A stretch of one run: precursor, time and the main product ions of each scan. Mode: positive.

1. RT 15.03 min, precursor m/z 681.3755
203.0693(9); 241.1910(8); 257.1158(23); 287.1958(49); 297.1820(38); 298.1948(9); 313.1783(69); 314.1851(17); 315.1926(84); 316.1924(19); 331.1877(100); 332.1899(18); 333.2051(31); 334.1993(8); 645.3687(25); 646.3858(9); 663.3875(44); 664.3901(23).

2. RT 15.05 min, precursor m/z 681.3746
231.1312(8); 257.1167(17); 287.1977(32); 288.2010(8); 295.1603(8); 297.1863(36); 313.1796(70); 314.1820(19); 315.1938(88); 316.1968(12); 331.1889(100); 332.1933(19); 333.2036(36); 349.2017(12); 645.3777(26); 646.3832(14); 663.3848(50); 664.3810(31).

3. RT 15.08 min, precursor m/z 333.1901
69.0698(100); 81.0680(30); 91.0556(32); 95.0851(34); 117.0693(97); 129.0694(44); 131.0851(45); 135.0410(37); 143.0859(28); 145.0994(41); 149.0593(49); 175.0702(30); 185.1293(31); 203.0697(27); 231.1390(29); 241.1910(26); 297.1829(69); 315.1946(37).

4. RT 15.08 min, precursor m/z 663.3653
111.1149(8); 175.0749(11); 203.0746(7); 231.1435(12); 241.2009(11); 257.1170(15); 269.1920(9); 277.1468(9); 287.2000(50); 288.2025(10); 297.1880(29); 298.1783(8); 313.1786(20); 315.1937(100); 316.1976(18); 331.1918(23); 332.1921(7); 333.2048(39).

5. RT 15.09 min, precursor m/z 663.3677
109.1009(9); 175.0802(12); 217.1133(7); 231.1314(14); 241.1260(8); 241.1901(13); 257.1184(9); 259.1422(8); 269.1897(16); 287.2035(31); 297.1810(55); 298.1976(7); 313.1715(28); 315.1928(100); 316.1946(15); 331.1849(38); 332.1927(8); 333.2125(27).

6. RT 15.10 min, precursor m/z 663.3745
191.1023(7); 205.0882(7); 241.1173(7); 241.1865(8); 257.1104(6); 269.1840(13); 271.1981(7); 287.1994(28); 297.1863(37); 313.1792(25); 314.1815(9); 315.1909(100); 316.1997(16); 331.1888(18); 332.2005(8); 333.1994(27); 646.3841(6); 663.3809(18).

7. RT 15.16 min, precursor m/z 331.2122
69.0707(23); 79.0530(32); 83.0853(24); 91.0534(46); 93.0708(17); 95.0853(14); 105.0695(100); 107.0481(39); 109.1007(29); 117.0712(30); 119.0834(16); 129.0710(13); 131.0832(41); 133.0999(16); 145.0992(63); 147.1162(29); 149.0593(12); 315.1923(18).

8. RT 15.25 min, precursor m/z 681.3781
241.1943(10); 257.1117(13); 269.1909(11); 285.1852(12); 287.2011(27); 297.1830(39); 313.1801(54); 314.1831(13); 315.1959(73); 316.1972(23); 331.1887(100); 332.1915(25); 333.2075(26); 349.1934(20); 645.3716(33); 646.3767(10); 663.3824(67); 664.3838(39).

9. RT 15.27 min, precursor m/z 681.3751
231.1396(12); 241.1959(9); 257.1178(21); 269.1927(10); 287.2000(34); 297.1879(33); 313.1773(60); 314.1840(10); 315.1962(100); 316.1984(24); 331.1907(100); 332.1922(24); 333.2034(27); 349.2014(18); 645.3787(35); 646.3808(17); 663.3873(78); 664.3851(32).

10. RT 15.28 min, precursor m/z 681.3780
241.1934(8); 257.1175(13); 269.1890(10); 287.1971(24); 288.2063(7); 297.1834(29); 313.1795(56); 314.1852(9); 315.1941(85); 316.1969(21); 331.1900(100); 332.1946(20); 333.2054(23); 349.1993(17); 645.3813(26); 646.3748(14); 663.3848(69); 664.3891(31).

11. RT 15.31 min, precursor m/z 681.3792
175.0744(8); 257.1144(22); 269.1907(13); 287.1971(24); 297.1832(29); 313.1793(50); 314.1889(10); 315.1938(94); 316.2008(18); 331.1901(100); 332.1931(21); 333.2050(17); 349.2027(11); 645.3793(33); 646.3805(17); 663.3859(70); 664.3912(34); 665.3901(8).

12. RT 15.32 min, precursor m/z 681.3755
257.1162(13); 269.1869(11); 285.1819(7); 287.1993(29); 297.1853(30); 298.1907(8); 313.1779(50); 314.1826(11); 315.1944(100); 316.1967(17); 331.1900(96); 332.1949(24); 333.2037(24); 349.1999(14); 645.3770(32); 646.3712(23); 663.3834(71); 664.3907(32).

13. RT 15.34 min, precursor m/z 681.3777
257.1155(18); 269.1879(9); 285.1802(12); 287.1990(18); 297.1831(30); 298.1868(9); 313.1800(51); 315.1949(97); 316.1990(23); 331.1895(100); 332.1929(21); 333.2037(20); 349.2009(12); 627.3613(9); 645.3729(33); 646.3871(16); 663.3862(67); 664.3926(29).

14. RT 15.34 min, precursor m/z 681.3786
241.1936(7); 257.1161(15); 285.1837(9); 287.1999(21); 297.1842(30); 313.1806(39); 314.1815(7); 315.1940(100); 316.1983(17); 331.1889(73); 332.1896(17); 333.2051(18); 349.1968(9); 627.3644(8); 645.3713(26); 646.3756(16); 663.3877(62); 664.3829(30).

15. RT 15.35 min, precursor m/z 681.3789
231.1356(8); 257.1149(9); 285.1845(16); 287.1978(26); 297.1826(27); 298.1866(8); 313.1798(46); 314.1832(14); 315.1951(100); 316.1998(22); 331.1879(81); 332.1949(17); 333.2034(14); 349.2003(11); 645.3749(30); 646.3775(16); 663.3895(55); 664.3936(26).

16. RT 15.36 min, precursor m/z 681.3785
239.1806(10); 257.1184(10); 285.1847(18); 287.1996(30); 297.1838(30); 313.1797(42); 314.1817(13); 315.1949(100); 316.2002(21); 331.1885(83); 332.1923(12); 333.2060(15); 349.1984(10); 627.3643(10); 645.3763(32); 646.3861(11); 663.3882(49); 664.3908(23).

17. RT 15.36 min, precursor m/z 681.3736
231.1403(8); 239.1786(9); 269.1937(10); 285.1841(18); 287.1983(34); 297.1848(22); 313.1781(47); 314.1818(11); 315.1944(100); 316.1981(19); 331.1891(62); 332.1920(13); 333.2030(23); 627.3635(10); 645.3732(35); 646.3767(12); 663.3854(41); 664.3897(19).

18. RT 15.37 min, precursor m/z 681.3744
231.1365(10); 257.1154(10); 257.1896(9); 285.1846(21); 287.1989(32); 297.1811(33); 313.1784(46); 315.1949(100); 316.1975(18); 331.1902(61); 332.1874(18); 333.2044(20); 349.1964(9); 627.3630(10); 645.3703(36); 646.3743(12); 663.3885(45); 664.3842(20).

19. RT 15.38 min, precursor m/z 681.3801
231.1384(8); 239.1803(11); 257.1908(8); 285.1830(22); 287.1978(37); 297.1831(36); 303.1939(10); 313.1777(44); 315.1937(100); 316.1971(19); 331.1897(54); 332.1911(10); 333.2029(22); 627.3642(8); 645.3746(26); 646.3824(13); 663.3818(35); 664.3913(20).

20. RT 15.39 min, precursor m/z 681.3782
175.0753(10); 231.1378(9); 239.1792(13); 269.1875(10); 285.1826(20); 287.1987(35); 288.2041(9); 297.1836(28); 313.1768(44); 315.1930(100); 316.1964(21); 331.1894(59); 332.1924(14); 333.2031(21); 645.3774(24); 646.3754(12); 663.3855(33); 664.3976(14).

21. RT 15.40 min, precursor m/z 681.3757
231.1425(10); 239.1773(16); 241.1936(10); 269.1916(10); 285.1827(26); 287.2000(35); 297.1858(40); 313.1772(45); 315.1949(100); 316.1952(20); 331.1885(65); 332.1926(13); 333.2035(23); 627.3675(12); 645.3793(28); 646.3842(16); 663.3832(39); 664.3930(19).

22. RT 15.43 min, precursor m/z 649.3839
69.0688(31); 111.1170(34); 203.0695(33); 203.1481(31); 204.0727(38); 217.1605(37); 245.2225(30); 246.2158(30); 255.2081(79); 267.2187(31); 273.2144(88); 274.2112(31); 283.2020(34); 301.2618(53); 313.1829(92); 319.2169(30); 331.1958(100); 332.1936(31).

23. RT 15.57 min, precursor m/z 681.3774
239.1795(19); 257.1106(15); 257.1899(17); 285.1835(34); 297.1822(34); 303.1917(17); 313.1768(68); 314.1835(13); 315.1922(100); 316.2021(18); 331.1870(86); 332.1945(24); 609.3455(22); 627.3661(28); 645.3814(79); 646.3796(39); 663.3824(54); 664.3917(26).

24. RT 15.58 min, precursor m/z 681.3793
239.1788(24); 285.1840(28); 297.1847(23); 303.1966(11); 313.1798(68); 314.1818(16); 315.1925(100); 316.1964(22); 331.1905(82); 332.1957(17); 349.2015(10); 609.3570(22); 627.3633(31); 628.3674(20); 645.3762(70); 646.3835(32); 663.3862(58); 664.3912(27).

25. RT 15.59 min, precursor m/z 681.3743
239.1798(17); 285.1841(35); 297.1856(17); 303.1980(12); 313.1797(74); 314.1844(18); 315.1944(100); 316.1984(21); 331.1903(72); 332.1937(20); 349.1973(11); 609.3527(16); 627.3700(23); 628.3456(13); 645.3742(85); 646.3734(45); 663.3903(47); 664.3909(27).

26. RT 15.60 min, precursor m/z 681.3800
239.1799(21); 285.1833(34); 297.1837(22); 303.1929(16); 313.1778(64); 314.1819(28); 315.1943(100); 316.1992(20); 331.1871(85); 332.1924(15); 349.2010(17); 609.3525(18); 627.3658(33); 628.3641(13); 645.3767(74); 646.3826(39); 663.3817(59); 664.3907(24).

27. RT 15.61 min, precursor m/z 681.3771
239.1790(20); 257.1937(10); 285.1838(32); 297.1881(15); 303.1970(13); 313.1784(65); 314.1845(13); 315.1938(100); 316.1963(19); 331.1908(75); 332.1935(14); 609.3577(17); 627.3729(27); 628.3718(15); 645.3780(89); 646.3812(38); 663.3869(58); 664.3898(29).

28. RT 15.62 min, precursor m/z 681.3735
239.1759(19); 285.1846(38); 297.1864(21); 303.1975(21); 313.1793(73); 314.1800(21); 315.1931(100); 316.1979(20); 331.1889(77); 332.1910(19); 609.3512(16); 610.3483(13); 627.3637(29); 628.3727(17); 645.3770(85); 646.3752(46); 663.3876(57); 664.3903(29).

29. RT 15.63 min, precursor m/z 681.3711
239.1778(22); 257.1913(11); 285.1833(34); 297.1879(20); 303.1966(14); 313.1771(59); 314.1873(14); 315.1941(100); 316.1935(23); 331.1902(69); 349.2031(10); 609.3700(11); 627.3660(19); 628.3658(11); 645.3804(64); 646.3756(34); 663.3893(59); 664.3776(33).

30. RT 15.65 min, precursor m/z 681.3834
239.1750(19); 257.1911(11); 285.1827(26); 297.1806(14); 303.1975(15); 313.1794(42); 314.1811(7); 315.1941(100); 316.1997(18); 331.1912(46); 332.1966(11); 349.2018(10); 609.3663(8); 627.3652(17); 645.3837(47); 646.3778(23); 663.3839(56); 664.3930(27).

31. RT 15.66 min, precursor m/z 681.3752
239.1821(17); 257.1873(7); 285.1847(27); 286.1885(11); 297.1870(14); 303.1924(17); 313.1780(48); 314.1851(13); 315.1962(100); 316.1992(15); 331.1873(45); 332.1910(12); 627.3536(13); 645.3749(47); 646.3712(24); 663.3868(59); 664.3917(36); 665.3888(9).

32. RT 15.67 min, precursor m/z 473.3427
95.0845(20); 107.0831(11); 109.0998(13); 119.0838(11); 121.0972(16); 127.1087(14); 135.1180(13); 165.0898(29); 215.1436(35); 217.1513(15); 217.1955(13); 221.1495(12); 233.1523(37); 437.3383(39); 438.3407(19); 455.3473(100); 456.3558(42); 471.3365(10).

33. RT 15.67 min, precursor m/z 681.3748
155.0831(7); 239.1798(14); 257.1856(10); 285.1814(24); 297.1800(11); 303.1915(11); 313.1773(49); 314.1772(9); 315.1931(100); 316.2018(23); 331.1880(65); 332.1902(10); 349.1957(7); 645.3774(39); 646.3779(20); 663.3871(66); 664.3934(27); 665.3977(7).

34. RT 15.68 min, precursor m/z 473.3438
95.0838(25); 109.0994(21); 121.1031(12); 133.0993(11); 147.0818(12); 147.1134(12); 149.1333(16); 161.1294(12); 165.0911(35); 203.1411(12); 215.1436(23); 217.1914(14); 221.1534(11); 233.1534(42); 437.3377(50); 438.3391(12); 455.3486(100); 456.3527(36).

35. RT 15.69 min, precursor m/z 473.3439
95.0837(11); 109.1025(12); 127.1114(7); 135.1163(7); 149.1326(9); 165.0919(25); 201.1262(6); 215.1420(23); 216.1461(7); 217.1907(10); 221.1523(10); 233.1536(36); 234.1550(6); 437.3397(26); 438.3401(10); 455.3485(100); 456.3502(29); 457.3571(7).

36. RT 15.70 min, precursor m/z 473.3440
81.0693(8); 95.0862(18); 107.0836(7); 109.1015(17); 121.0993(16); 147.1153(7); 149.1320(14); 161.1366(8); 165.0909(33); 201.1253(8); 215.1419(31); 217.1913(14); 221.1513(11); 233.1516(38); 437.3386(53); 438.3358(14); 455.3485(100); 456.3516(30).

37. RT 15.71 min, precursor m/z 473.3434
95.0875(14); 109.1015(16); 127.1080(11); 133.1017(9); 165.0890(29); 173.1297(8); 187.1472(8); 189.1630(15); 205.1893(7); 215.1443(21); 217.1884(12); 221.1545(9); 233.1541(42); 235.2017(8); 437.3394(39); 438.3407(22); 455.3500(100); 456.3536(32).

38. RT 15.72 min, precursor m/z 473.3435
109.0998(24); 121.0996(23); 165.0890(33); 167.1066(14); 173.1349(15); 177.1604(17); 187.1506(23); 189.1640(23); 203.1459(14); 215.1419(24); 217.1941(18); 221.1511(18); 233.1512(45); 425.3332(14); 437.3393(46); 438.3387(24); 455.3456(100); 456.3651(15).

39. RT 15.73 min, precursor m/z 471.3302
95.0847(27); 109.0980(29); 123.1149(22); 149.1323(20); 165.0889(27); 167.1040(22); 175.1454(21); 181.1206(21); 187.1478(42); 189.1620(49); 201.1623(42); 215.1428(23); 233.1546(38); 235.1710(29); 237.1881(21); 425.3356(51); 437.3349(41); 455.3497(100).

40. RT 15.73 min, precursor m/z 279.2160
67.0544(100); 69.0714(5); 79.0544(11); 81.0688(79); 82.0722(8); 93.0691(17); 95.0839(73); 107.0830(13); 109.1001(26); 119.0830(9); 121.1011(9); 123.1176(7); 127.0812(6); 131.0824(7); 135.1201(6); 137.1292(9); 145.1013(5); 173.1310(6).

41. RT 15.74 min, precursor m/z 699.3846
109.1039(10); 163.0733(9); 175.0752(20); 231.1255(9); 241.1208(14); 241.1975(21); 259.1373(14); 269.1917(20); 287.2019(58); 288.1975(24); 297.1843(43); 298.1810(16); 315.1964(96); 316.1971(26); 331.1915(45); 332.2012(12); 333.2038(100); 334.2069(26).

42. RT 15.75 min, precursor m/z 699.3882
175.0788(8); 217.1246(7); 231.1376(8); 241.1927(14); 249.1269(7); 259.1316(9); 269.1925(12); 287.1993(77); 288.1995(18); 297.1866(39); 298.1914(14); 313.1902(12); 315.1927(100); 316.1994(18); 331.1915(41); 332.1866(7); 333.2039(54); 334.2038(22).

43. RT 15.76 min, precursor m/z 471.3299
109.1014(30); 165.0883(25); 167.1088(43); 173.1331(31); 175.1464(24); 177.1635(26); 181.1258(28); 187.1479(100); 189.1660(67); 201.1614(58); 235.1663(60); 237.1885(26); 247.1701(35); 249.1855(32); 407.3263(33); 425.3420(88); 426.3451(32); 455.3485(60).

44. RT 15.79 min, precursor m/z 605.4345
83.0846(20); 109.1014(10); 123.1160(12); 179.1059(46); 187.1465(10); 193.1222(11); 201.1644(11); 215.1431(12); 219.1358(9); 221.1526(15); 233.1540(45); 247.1687(36); 257.2255(61); 258.2313(12); 285.2210(27); 286.2222(8); 303.2310(100); 304.2332(15).

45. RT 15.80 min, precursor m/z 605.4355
81.0695(9); 83.0851(20); 109.1016(11); 123.1153(14); 179.1062(49); 187.1472(12); 193.1219(12); 201.1629(14); 215.1433(9); 219.1366(9); 221.1532(16); 233.1537(36); 247.1684(35); 257.2253(59); 258.2274(11); 285.2194(28); 303.2307(100); 304.2340(19).

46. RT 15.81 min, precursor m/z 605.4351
81.0697(8); 83.0853(18); 109.1007(11); 123.1164(11); 179.1055(43); 187.1486(12); 193.1219(10); 201.1616(11); 215.1409(9); 219.1366(9); 221.1532(13); 233.1531(39); 247.1690(34); 257.2258(56); 258.2292(12); 285.2197(24); 303.2317(100); 304.2347(20).

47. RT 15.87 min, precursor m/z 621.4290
83.0844(22); 109.0992(21); 123.1165(23); 179.1071(39); 187.1429(19); 233.1545(43); 247.1681(53); 257.2252(55); 258.2266(14); 259.2007(16); 273.2211(18); 285.2266(31); 301.2124(67); 302.2243(16); 303.2308(100); 304.2368(31); 319.2263(59); 320.2281(20).

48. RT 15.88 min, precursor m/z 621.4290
83.0846(16); 109.1023(14); 123.1175(19); 179.1056(43); 221.1547(15); 233.1521(46); 247.1680(33); 257.2258(53); 258.2306(14); 259.2041(23); 273.2167(23); 285.2191(24); 301.2154(52); 302.2170(12); 303.2301(100); 304.2351(20); 319.2239(54); 320.2284(15).

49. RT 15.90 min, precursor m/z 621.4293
83.0858(27); 179.1062(48); 187.1463(14); 201.1653(14); 215.1447(14); 221.1518(14); 233.1550(47); 247.1698(36); 255.2079(16); 257.2242(63); 259.2051(27); 273.2223(21); 285.2223(29); 301.2164(53); 302.2161(16); 303.2308(100); 304.2351(19); 319.2247(74).

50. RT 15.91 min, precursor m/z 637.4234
109.1005(6); 121.0645(8); 135.0831(5); 147.0806(5); 163.1091(5); 233.1533(5); 241.1959(6); 255.2110(10); 259.2061(20); 273.2197(25); 274.2229(6); 283.1997(4); 301.2161(69); 302.2200(16); 303.2169(4); 319.2251(100); 320.2267(16); 333.2056(5).

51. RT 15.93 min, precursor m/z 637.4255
121.0662(8); 135.0797(4); 139.0730(4); 191.1451(4); 207.0989(8); 233.1483(5); 241.1941(10); 242.1975(5); 255.2210(10); 257.2159(5); 259.2061(21); 260.2051(12); 273.2216(26); 283.2002(8); 301.2160(78); 302.2190(22); 319.2269(100); 320.2263(24).

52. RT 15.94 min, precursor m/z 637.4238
109.0999(4); 121.0614(4); 135.0794(6); 137.1313(4); 145.1019(4); 189.0898(4); 233.1524(5); 241.1994(7); 245.1483(5); 255.2127(9); 259.2057(17); 273.2192(20); 283.2019(7); 301.2136(82); 302.2156(20); 303.2249(8); 319.2256(100); 320.2266(20).

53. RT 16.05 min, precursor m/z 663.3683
117.0656(6); 129.0663(6); 159.1306(8); 203.0674(6); 241.1150(6); 257.1107(14); 259.1339(7); 287.1985(10); 297.1870(18); 313.1799(30); 314.1732(8); 314.2358(6); 315.1914(45); 316.2001(15); 331.1884(100); 332.1882(24); 333.2077(10); 349.2040(18).

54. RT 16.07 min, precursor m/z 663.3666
109.0996(4); 201.0904(3); 203.0695(9); 221.1160(4); 241.1175(4); 257.1136(15); 258.1475(3); 287.2061(4); 297.1833(20); 313.1786(28); 314.1850(11); 315.1950(56); 316.2007(9); 331.1913(100); 332.1963(21); 333.1907(9); 349.2013(13); 646.3753(4).

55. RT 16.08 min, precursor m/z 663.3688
203.0704(9); 221.0793(3); 239.1059(3); 257.1151(10); 258.1205(3); 295.1695(5); 297.1796(12); 298.1907(3); 313.1766(28); 314.1829(4); 315.1947(45); 316.1959(13); 317.1992(3); 331.1892(100); 332.1930(19); 349.1983(8); 350.2022(4); 627.3608(3).

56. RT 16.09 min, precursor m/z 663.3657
163.0735(2); 203.0691(4); 205.0880(3); 225.1234(2); 229.1185(5); 257.1137(13); 297.1810(18); 298.1854(4); 313.1813(25); 314.1832(7); 315.1950(49); 316.1998(11); 331.1893(100); 332.1950(21); 333.1985(4); 349.2040(11); 609.3538(2); 645.3694(3).

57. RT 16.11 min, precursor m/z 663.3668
203.0704(9); 229.1237(3); 241.1202(2); 257.1164(8); 258.1098(3); 295.1641(3); 297.1851(11); 298.1863(3); 313.1762(23); 314.1943(5); 315.1947(39); 316.1952(12); 317.1914(2); 331.1883(100); 332.1926(18); 333.1897(4); 349.2008(9); 627.3854(2).

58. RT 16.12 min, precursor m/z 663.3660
187.0735(3); 189.0883(2); 203.0708(10); 205.0797(2); 205.1073(2); 221.0782(2); 257.1179(12); 297.1827(14); 298.1859(2); 313.1776(25); 314.1794(7); 315.1941(44); 316.1911(10); 331.1881(100); 332.1890(22); 333.1862(2); 333.2307(2); 349.1983(9).

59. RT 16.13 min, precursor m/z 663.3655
163.0774(2); 187.0726(3); 203.0699(8); 221.0787(3); 225.1239(3); 241.1212(5); 257.1166(10); 295.1738(3); 297.1837(14); 313.1779(29); 314.1844(8); 315.1927(57); 316.1957(12); 331.1887(100); 332.1928(17); 333.1948(5); 349.1977(15); 350.2032(3).

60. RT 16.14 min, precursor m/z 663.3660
109.1022(3); 203.0708(10); 229.1235(4); 239.1065(3); 241.1186(4); 257.1161(15); 258.1238(4); 295.1673(3); 297.1843(16); 298.1926(3); 313.1771(27); 314.1763(6); 315.1935(53); 316.1991(12); 331.1883(100); 332.1947(20); 333.2034(4); 349.2006(10).

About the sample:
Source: Eremophila platycalyx
Acquired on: micrOTOF-Q II
Phylogenetic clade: h11
Setting: eremean
Material: leaf extract
Title: Plant tribe Myoporeae: 291 species and subspecies
Tags: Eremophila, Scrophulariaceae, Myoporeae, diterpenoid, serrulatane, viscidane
